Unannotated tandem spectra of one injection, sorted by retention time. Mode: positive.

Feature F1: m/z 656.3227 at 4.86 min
peak_list <- data.frame(mz = c(238.1131, 266.1327, 269.0923, 323.8550, 338.1567, 341.1409, 377.1956, 431.8291, 439.1974, 501.2029, 541.3104, 542.2555, 556.2743, 584.2706),
  relInt = c(48, 55, 55, 49, 100, 98, 53, 59, 63, 52, 49, 74, 55, 66))

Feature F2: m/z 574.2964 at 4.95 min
peak_list <- data.frame(mz = c(131.0517, 140.1095, 189.0560, 216.1349, 248.1716, 291.1091, 321.0635, 375.2515, 416.2308, 430.0273, 457.2093, 457.3482, 470.8341, 571.3016),
  relInt = c(61, 60, 60, 100, 68, 63, 67, 67, 61, 60, 89, 94, 64, 66))

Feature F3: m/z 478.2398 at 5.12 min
peak_list <- data.frame(mz = c(135.0715, 181.1065, 228.0844, 232.1603, 251.0906, 352.3346, 396.0128, 399.2076, 432.2130, 453.0731, 460.0219, 460.2226, 462.1031, 476.5602),
  relInt = c(73, 62, 81, 82, 77, 73, 65, 100, 64, 73, 71, 88, 62, 77))

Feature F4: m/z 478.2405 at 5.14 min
peak_list <- data.frame(mz = c(177.0291, 415.4270, 478.2334),
  relInt = c(1, 1, 100))

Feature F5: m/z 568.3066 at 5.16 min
peak_list <- data.frame(mz = c(141.0723, 148.0353, 195.0800, 204.0625, 245.0869, 263.1425, 335.1506, 383.1957, 507.4868, 509.2042, 511.2513, 545.4715, 565.1317, 566.2768),
  relInt = c(40, 53, 48, 38, 42, 42, 66, 60, 47, 52, 42, 44, 40, 100))

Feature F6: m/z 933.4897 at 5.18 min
peak_list <- data.frame(mz = c(382.9182, 451.9516, 458.2823, 478.2312, 478.3524, 479.2327, 479.3163, 480.2307, 480.3358, 481.2311, 493.8817, 568.2919, 604.8253, 831.2228),
  relInt = c(3, 3, 3, 100, 3, 43, 4, 34, 5, 7, 3, 7, 3, 3))

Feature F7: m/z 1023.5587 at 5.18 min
peak_list <- data.frame(mz = c(187.0771, 201.1251, 335.1589, 401.3463, 443.2522, 478.2308, 479.2361, 480.2375, 481.2602, 528.1107, 568.3025, 569.3024, 570.3119, 907.6486),
  relInt = c(8, 10, 8, 11, 8, 18, 15, 9, 9, 9, 100, 40, 27, 9))

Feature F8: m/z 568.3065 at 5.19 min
peak_list <- data.frame(mz = c(158.9700, 204.0657, 220.0677, 222.0711, 248.0913, 263.1365, 335.1566, 373.1591, 401.2097, 467.2135, 487.2213, 510.2226, 566.2670, 566.2922),
  relInt = c(27, 45, 28, 64, 28, 42, 100, 25, 26, 27, 27, 48, 31, 49))

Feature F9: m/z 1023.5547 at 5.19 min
peak_list <- data.frame(mz = c(159.0503, 335.1627, 417.2548, 473.3121, 478.2309, 479.2352, 480.2265, 481.2455, 568.2980, 569.3032, 570.2995, 574.2945, 609.3255, 864.7565),
  relInt = c(7, 8, 7, 7, 30, 20, 11, 12, 100, 38, 21, 14, 7, 10))

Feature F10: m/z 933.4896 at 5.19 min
peak_list <- data.frame(mz = c(478.2331, 479.2351, 480.2295, 481.2329, 482.2321),
  relInt = c(100, 19, 28, 3, 4))

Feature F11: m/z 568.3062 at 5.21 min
peak_list <- data.frame(mz = c(288.1104, 335.1263, 335.1596, 384.1580, 384.1947, 385.2120, 437.1474, 448.1813, 461.8472, 480.4749, 490.3323, 525.9726, 566.2823, 568.2996),
  relInt = c(5, 7, 16, 6, 8, 6, 6, 6, 8, 6, 6, 6, 17, 100))

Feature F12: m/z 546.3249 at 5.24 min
peak_list <- data.frame(mz = c(155.0677, 158.1168, 159.1185, 168.1016, 186.1114, 348.2892, 388.2843, 389.2817, 419.2557, 463.3522, 478.2301, 479.2333, 480.2288, 485.3375),
  relInt = c(25, 65, 18, 16, 38, 27, 26, 18, 45, 47, 100, 17, 37, 57))

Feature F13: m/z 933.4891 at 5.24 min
peak_list <- data.frame(mz = c(478.2329, 479.2348, 480.2305, 481.2336),
  relInt = c(100, 27, 35, 9))

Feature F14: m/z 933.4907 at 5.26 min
peak_list <- data.frame(mz = c(478.2324, 479.2353, 480.2297, 481.2292),
  relInt = c(100, 34, 39, 10))

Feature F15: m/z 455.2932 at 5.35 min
peak_list <- data.frame(mz = c(147.0466, 156.0251, 182.0347, 183.0205, 200.0438, 218.0586, 220.0506, 330.2057, 331.1994, 380.3755, 424.2241, 425.2281, 426.2237, 455.2877),
  relInt = c(8, 14, 13, 12, 9, 20, 11, 36, 16, 8, 100, 37, 19, 54))

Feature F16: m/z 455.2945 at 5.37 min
peak_list <- data.frame(mz = c(137.0636, 164.0703, 189.1637, 218.0596, 330.2032, 331.2046, 353.6700, 370.8826, 393.9722, 413.2719, 424.2234, 425.2266, 426.2231, 427.2268),
  relInt = c(12, 21, 13, 18, 100, 10, 9, 13, 12, 14, 93, 26, 43, 12))

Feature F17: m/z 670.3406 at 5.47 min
peak_list <- data.frame(mz = c(203.0381, 252.1182, 269.0910, 287.2445, 324.1396, 341.1447, 352.1741, 377.2269, 440.1535, 450.8995, 525.8228, 531.7404, 564.2767, 571.2896),
  relInt = c(34, 30, 65, 31, 31, 63, 100, 32, 30, 30, 34, 31, 31, 38))

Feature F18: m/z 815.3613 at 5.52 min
peak_list <- data.frame(mz = c(273.8897, 294.1220, 376.1328, 560.2346, 621.3077, 684.2952, 704.4297, 714.3107, 769.3605, 770.3619, 771.3557, 797.3372, 813.4424, 815.3504),
  relInt = c(7, 6, 6, 7, 11, 13, 9, 7, 39, 17, 9, 8, 12, 100))

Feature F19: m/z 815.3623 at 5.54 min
peak_list <- data.frame(mz = c(304.1040, 412.1274, 470.1508, 542.2208, 678.7005, 683.2927, 684.2946, 737.3377, 738.3280, 738.3655, 769.3593, 770.3655, 771.3726, 815.3508),
  relInt = c(5, 5, 6, 8, 5, 12, 8, 8, 7, 5, 52, 26, 6, 100))

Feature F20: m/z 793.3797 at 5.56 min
peak_list <- data.frame(mz = c(199.1121, 249.0726, 463.2740, 509.2988, 546.3179, 554.7239, 592.3162, 727.3872, 731.3834, 743.3806, 744.3879, 747.3422, 775.3643, 776.3546),
  relInt = c(21, 27, 27, 21, 29, 19, 19, 25, 43, 100, 49, 31, 41, 24))

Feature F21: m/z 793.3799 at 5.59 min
peak_list <- data.frame(mz = c(141.0701, 156.0635, 546.3241, 592.3203, 648.2970, 716.3984, 731.3921, 732.3862, 743.3856, 744.3829, 746.4019, 775.3549, 776.3586, 793.3703),
  relInt = c(10, 11, 9, 11, 8, 6, 8, 12, 37, 18, 7, 7, 6, 100))

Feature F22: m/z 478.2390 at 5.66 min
peak_list <- data.frame(mz = c(91.0528, 125.0990, 143.0461, 159.0805, 189.0808, 189.1246, 295.8658, 357.2125, 401.2151, 429.1408, 433.1826, 456.2867, 462.6776, 478.2339),
  relInt = c(3, 3, 3, 3, 3, 3, 3, 3, 3, 3, 3, 3, 3, 100))

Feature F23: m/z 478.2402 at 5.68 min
peak_list <- data.frame(mz = c(121.0648, 167.1144, 182.1528, 225.1037, 271.1562, 279.2020, 291.0887, 327.0756, 341.2275, 344.8844, 446.7329, 463.1654, 476.2610, 478.2337),
  relInt = c(3, 3, 3, 3, 3, 3, 3, 3, 4, 3, 3, 3, 3, 100))

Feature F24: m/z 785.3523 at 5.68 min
peak_list <- data.frame(mz = c(132.0447, 186.1474, 220.0824, 608.7968, 619.7030, 638.2713, 699.2676, 699.6787, 700.2579, 736.6435, 741.3063, 743.7098, 767.3254, 782.4794),
  relInt = c(32, 30, 31, 33, 29, 39, 100, 34, 45, 31, 44, 28, 35, 28))

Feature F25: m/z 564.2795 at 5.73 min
peak_list <- data.frame(mz = c(144.1049, 252.1199, 253.1313, 312.3399, 314.7010, 322.1055, 357.1520, 381.1950, 437.1656, 450.2355, 480.4835, 531.2302, 538.2720, 545.1855),
  relInt = c(13, 100, 24, 15, 17, 24, 14, 13, 30, 15, 13, 14, 14, 15))

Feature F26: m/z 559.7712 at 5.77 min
peak_list <- data.frame(mz = c(158.9699, 171.1183, 185.1331, 198.1829, 211.1863, 244.1196, 244.1413, 252.1228, 330.8839, 385.8565, 401.1190, 437.1655, 437.2014, 557.7183),
  relInt = c(45, 44, 48, 48, 46, 45, 53, 100, 53, 43, 45, 53, 75, 44))

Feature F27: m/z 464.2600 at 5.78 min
peak_list <- data.frame(mz = c(151.0241, 209.1552, 302.1811, 326.1801, 332.0547, 334.8495, 357.2011, 363.1313, 380.2243, 383.1873, 409.0951, 441.8750, 446.2305, 464.2534),
  relInt = c(9, 6, 9, 7, 7, 8, 7, 7, 8, 8, 9, 7, 7, 100))

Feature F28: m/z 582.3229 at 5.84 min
peak_list <- data.frame(mz = c(198.2088, 237.1669, 244.1400, 297.1441, 349.1750, 350.1783, 383.1938, 401.2111, 450.1555, 469.2355, 501.2875, 534.5707, 537.3538, 582.3149),
  relInt = c(8, 8, 9, 8, 33, 10, 9, 11, 11, 10, 9, 9, 8, 100))

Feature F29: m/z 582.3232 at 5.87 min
peak_list <- data.frame(mz = c(149.0930, 182.1146, 204.0960, 236.0861, 265.1312, 299.1268, 349.1734, 350.1711, 351.1779, 383.1903, 393.8142, 401.2035, 462.2593, 469.2236),
  relInt = c(17, 39, 25, 20, 16, 16, 100, 31, 26, 44, 18, 38, 21, 39))

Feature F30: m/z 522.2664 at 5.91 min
peak_list <- data.frame(mz = c(186.0224, 232.8951, 301.1197, 375.4192, 377.1411, 413.2719, 434.2404, 436.2426, 489.7637, 504.2533, 505.2523, 507.4875, 519.0164, 520.2476),
  relInt = c(41, 40, 36, 36, 40, 55, 100, 62, 36, 74, 48, 38, 64, 72))

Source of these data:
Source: Cyanobacteria
Mass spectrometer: maXis
Preparation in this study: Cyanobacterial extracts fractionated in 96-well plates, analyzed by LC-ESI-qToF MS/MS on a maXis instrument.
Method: LC-ESI-qToF MS/MS, maXis
Study: Cyanobacteria
